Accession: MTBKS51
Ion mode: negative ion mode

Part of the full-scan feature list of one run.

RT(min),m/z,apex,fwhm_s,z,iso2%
17.64,981.780,1.3e2,7,-,-
17.65,573.434,9.4e1,9,-,-
17.66,685.511,3.1e2,6,-,-
17.67,965.794,7.8e2,48,1,32
17.67,1121.861,2.9e2,49,-,-
17.67,951.778,1.6e2,28,1,-
17.67,686.524,1.4e2,6,-,-
17.67,981.794,1.4e2,11,-,-
17.67,466.349,7.1e1,3,-,-
17.70,1105.857,5.9e2,52,1,-
17.70,885.677,2.2e2,9,-,-
17.70,1091.839,1.1e2,13,-,-
17.70,1047.771,7.2e1,5,-,-
17.71,529.425,4.2e2,7,1,13
17.71,916.656,1.5e2,5,1,-
17.71,901.669,1.1e2,10,-,-
17.71,1047.783,8.9e1,7,-,-
17.72,465.339,1.8e2,6,1,-
17.72,886.675,1.4e2,11,-,-
17.73,1092.848,8.9e1,12,-,-
17.74,887.670,1.8e2,12,1,-
17.75,697.480,2.1e3,5,1,14
17.75,1119.854,8.2e2,49,1,-
17.75,797.411,1.8e2,5,1,23
17.75,1147.863,1.2e2,9,-,-
17.76,915.660,2.2e2,12,1,-
17.76,719.473,1.5e2,6,1,27
17.76,901.662,9.3e1,4,1,-
17.76,806.620,7.1e1,19,-,-
17.77,1107.863,2.2e2,58,-,-
17.77,613.428,2.0e2,7,1,-
17.77,1122.868,1.2e2,13,-,-
17.78,1135.857,1.2e2,10,-,-
17.81,851.512,1.6e2,3,-,-
17.81,144.924,7.4e1,7,-,-
17.82,190.929,8.6e2,4,-,-
17.82,815.496,8.2e2,2,1,-
17.82,615.697,2.2e2,3,-,-
17.82,461.787,2.2e2,2,1,-
17.82,707.472,1.9e2,4,-,-
